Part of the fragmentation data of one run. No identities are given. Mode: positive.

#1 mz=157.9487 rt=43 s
++++ 70-100% at m/z 115.9688 116.0050.
+++ 30-70% at m/z 109.8603 116.9127 118.9509 133.9831.
++ 10-30% at m/z 110.8912.

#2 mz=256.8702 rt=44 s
++++ 70-100% at m/z 134.9557.
+++ 30-70% at m/z 101.9512 107.8852 120.9584 132.9552 164.9052 183.9181 183.9694 186.8883 197.9728 203.9368 217.9225.
++ 10-30% at m/z 186.1625.

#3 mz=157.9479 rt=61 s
++++ 70-100% at m/z 115.9683 116.9082 124.9684 133.9829.

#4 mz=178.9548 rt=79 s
++++ 70-100% at m/z 101.0027.
+++ 30-70% at m/z 105.6828 134.9897.

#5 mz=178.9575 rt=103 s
++++ 70-100% at m/z 101.0071.
+++ 30-70% at m/z 95.0914 97.9560.
+ 0-10% at m/z 108.0530.

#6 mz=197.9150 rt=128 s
++++ 70-100% at m/z 156.9638.
+++ 30-70% at m/z 130.9663 144.9509 167.0081 174.9713.

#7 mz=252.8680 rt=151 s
++++ 70-100% at m/z 234.9465.
+++ 30-70% at m/z 149.0167 167.9069 198.9289 235.0625.
+ 0-10% at m/z 102.9588 141.0193.

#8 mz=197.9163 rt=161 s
++++ 70-100% at m/z 156.9607.
+++ 30-70% at m/z 120.9544 138.9468 140.0568 140.9533 160.9553 174.9691 176.0634.
++ 10-30% at m/z 116.9926.
+ 0-10% at m/z 110.0714.

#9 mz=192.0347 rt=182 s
++++ 70-100% at m/z 123.9253.
+++ 30-70% at m/z 103.9670 134.0663 150.1146.

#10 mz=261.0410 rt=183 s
++++ 70-100% at m/z 101.9514 113.9617 198.8950 198.9371 216.9484 217.9316 253.9497.
+++ 30-70% at m/z 122.9477 208.9528 234.9859 236.9395.

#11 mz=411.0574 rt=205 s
++++ 70-100% at m/z 134.0962 138.0032 158.9113 229.1045 315.8469.
+++ 30-70% at m/z 159.1422 201.1161 203.0401 203.9259 230.9005 233.0984 234.1175 242.8679 251.0310 256.8764 266.8670 270.9336 284.0354 284.9451 298.9691 302.8843 310.8931 310.9212 316.8487 326.8606 350.0983 396.9386 409.1909.

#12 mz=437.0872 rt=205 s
++++ 70-100% at m/z 184.9862 233.1166 269.0401.
+++ 30-70% at m/z 212.1472 253.0374 257.0902 282.1032 321.1607 340.7839 347.9194.

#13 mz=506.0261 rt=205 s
++++ 70-100% at m/z 178.0825 179.0894.
+++ 30-70% at m/z 151.0769 163.0589 164.9184 206.0717 233.9592 274.1055 276.0089 307.1111 312.8755 327.1306 344.1495 345.1383 385.4598 439.2497.
++ 10-30% at m/z 236.8847 275.1366 355.8269 383.0136 406.1756 447.7205.
+ 0-10% at m/z 274.8099.

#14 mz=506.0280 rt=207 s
++++ 70-100% at m/z 178.0853.
+++ 30-70% at m/z 149.0690 274.1039 275.1084 344.1427.
++ 10-30% at m/z 111.0737 121.0594 135.0914 187.0220 246.1044 250.9016 265.0687 271.0613 274.1602 281.1945 305.1017 318.0543 326.1340 338.9529 344.1660 346.2026 350.2547 351.8545 356.1985 362.1924 369.8655 369.9685 439.2454.

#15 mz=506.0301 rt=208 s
++++ 70-100% at m/z 178.0873 274.1040.
++ 10-30% at m/z 114.8580 118.9379 123.0624 149.0613 151.0743 159.0039 163.0601 170.0412 175.0634 177.0573 179.0917 204.9643 240.9854 264.9919 275.1107 276.1249 280.0373 284.9481 314.8532 327.1409 344.1429 345.1388 345.1698 425.4478.
+ 0-10% at m/z 162.1186 285.9098.

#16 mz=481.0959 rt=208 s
++++ 70-100% at m/z 186.7987 307.1124 310.8365 401.2163 427.4206.
+++ 30-70% at m/z 158.9864 180.9959 184.7749 243.0475 283.0530 389.0823 392.3674 404.9926 413.2089 431.1609 445.1631 479.2339.
++ 10-30% at m/z 478.4639.

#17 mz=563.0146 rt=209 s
++++ 70-100% at m/z 147.0454 209.9754 235.1018 367.1368 379.1433 411.2045 423.0414.
+++ 30-70% at m/z 175.0318 245.9855 251.9776 305.0735 325.1281 333.8928 337.1959 348.8700 350.9363 366.1345 370.9833 435.0710 454.8824 472.9508 515.2131 547.1407 561.1776.

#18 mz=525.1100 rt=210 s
++++ 70-100% at m/z 119.0051 120.0736 134.9987 140.0697 175.0792 189.0797 219.0024 312.9807 313.0405 439.1633 440.1547 457.1818 498.1844.
+++ 30-70% at m/z 137.0590 176.0814 255.2231 256.9335 261.8024 263.0179 295.1164 296.0711 296.0977 325.9863 365.0574 366.1268 388.9213 448.4866 495.1195.

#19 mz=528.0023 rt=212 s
++++ 70-100% at m/z 296.0853.
+++ 30-70% at m/z 103.9933 234.0260 245.9451 249.9346 261.0946 274.0843 297.0915 317.0150 321.2033 344.1354 366.1234 450.8337 510.0448 518.1588 525.2825 526.2455.
++ 10-30% at m/z 200.0758 314.8817 348.0863 375.3436 501.3217 526.2933.
+ 0-10% at m/z 310.6684.

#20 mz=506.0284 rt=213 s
++++ 70-100% at m/z 178.0858.
++ 10-30% at m/z 179.0893 274.1061 344.1498.
+ 0-10% at m/z 97.9819 117.0143 135.0455 145.0587 150.0578 150.0722 150.9451 151.0736 163.0643 166.9261 177.1242 179.0498 180.0891 187.0116 206.0732 247.0770 275.1092 276.1185 326.1390 345.1569 349.8869 362.0115 373.7076 399.2467.

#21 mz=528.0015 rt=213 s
++++ 70-100% at m/z 296.0876 297.0860.
+++ 30-70% at m/z 364.9257.
++ 10-30% at m/z 146.1134 194.1081 200.0560 240.1095 281.1085 299.3380 328.0426 355.0696 356.8345 360.1659 378.7146 380.1258 415.7956 433.0946 434.7364 459.0451 469.9188 474.0872 474.1306 525.2866 526.2811 526.3291.
+ 0-10% at m/z 274.0983.

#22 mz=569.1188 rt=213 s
++++ 70-100% at m/z 109.0299 160.9555 273.0086 320.9795 384.0201 387.0683 474.2216 505.2077.
+++ 30-70% at m/z 256.8451 278.1099 327.1385 347.8682 474.8156 482.2607 493.8909 525.9502 530.1671 566.2690 569.1191.
++ 10-30% at m/z 235.9366 359.0411 564.4187.
+ 0-10% at m/z 200.1130.

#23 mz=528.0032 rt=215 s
++++ 70-100% at m/z 296.0865.
+++ 30-70% at m/z 129.9867 200.0637 257.7228 274.1046 281.8658 293.0625 297.0910 305.1092 322.0606 325.3228 348.1167 366.1347 368.0613 419.6516 430.8481.
++ 10-30% at m/z 107.0006 248.0194 277.9205 299.0830 326.1454 348.0667 351.0864 366.0797 367.1378 385.0853 390.9977 429.7251.

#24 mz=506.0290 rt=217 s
++++ 70-100% at m/z 178.0851.
++ 10-30% at m/z 179.0890 274.1063.
+ 0-10% at m/z 97.0048 97.0295 118.1231 121.0651 122.0651 149.0571 151.0765 152.0781 162.9736 163.0600 177.0912 180.0841 203.1021 206.0782 232.0956 244.1018 246.1154 272.0912 275.1117 276.1121 298.1397 327.1444 344.1470 345.1485.

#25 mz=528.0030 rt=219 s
++++ 70-100% at m/z 296.0875.
+++ 30-70% at m/z 297.0844 374.8926 474.1336.
++ 10-30% at m/z 120.0977 177.0681 202.0683 248.0942 257.2082 258.1187 274.1140 275.1002 275.1926 308.9623 314.0982 342.3397 345.9285 362.0825 366.1321 368.1217 375.0005 381.0799 381.8652 387.1221 444.9367 445.0962 492.0985 505.3181.

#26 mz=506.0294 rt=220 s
++++ 70-100% at m/z 178.0857.
++ 10-30% at m/z 274.1063 344.1477.
+ 0-10% at m/z 145.0624 149.0604 151.0721 163.0624 177.0869 179.0891 180.0933 206.0824 275.1104 276.1143 298.1388 326.1323 327.1390 345.1497.

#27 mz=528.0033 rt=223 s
++++ 70-100% at m/z 296.0882.
+++ 30-70% at m/z 366.1305.
++ 10-30% at m/z 178.0839 200.0645 218.0819 274.1089 297.0900 312.0544 344.1475 345.1545 366.0762 367.1472 384.0609 474.1034 493.1296.
+ 0-10% at m/z 119.0575 125.0556 208.9820 270.0369 278.0962 311.9387 325.9367 327.1020 348.1248 350.0725 390.0770 476.1143 492.1039.

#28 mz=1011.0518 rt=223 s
++++ 70-100% at m/z 344.1477.
+++ 30-70% at m/z 274.1067 506.2001.
++ 10-30% at m/z 178.0869 275.1107 345.1485 507.2100.
+ 0-10% at m/z 133.0841 150.0585 151.1577 157.2049 176.9518 179.0923 238.1149 250.0577 273.9957 276.1002 278.9232 296.1060 298.2367 302.1403 316.1593 326.1402 327.1501 346.1617 508.1930 509.7353 528.1776.

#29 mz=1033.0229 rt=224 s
++++ 70-100% at m/z 528.1830.
++ 10-30% at m/z 529.1833 530.1860.
+ 0-10% at m/z 185.0513 220.0822 240.1086 273.0806 274.1114 275.1170 296.0789 297.0877 343.0143 344.1404 345.1578 366.1246 394.4012 421.2429 444.1357 444.6518 480.8449 492.0915 525.1729 525.6847 527.6716 529.0701 817.2457 828.2113 989.6014.

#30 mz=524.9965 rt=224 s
++++ 70-100% at m/z 296.0908.
+++ 30-70% at m/z 178.0864 200.0678 274.1063 312.0551.
++ 10-30% at m/z 116.0558 121.0666 182.8728 192.9477 200.7833 207.0558 221.2471 223.0299 230.0818 282.0729 287.2109 297.0883 316.0437 317.3805 324.0924 327.1379 344.1478 348.0685 367.0854 371.9930 402.0725 452.4881 474.1034.

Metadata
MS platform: maXis
Material: natural product library compound MLS001141072
Run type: standard
Method: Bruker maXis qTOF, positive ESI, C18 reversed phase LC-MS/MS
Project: NIH Natural Products Library
Accession: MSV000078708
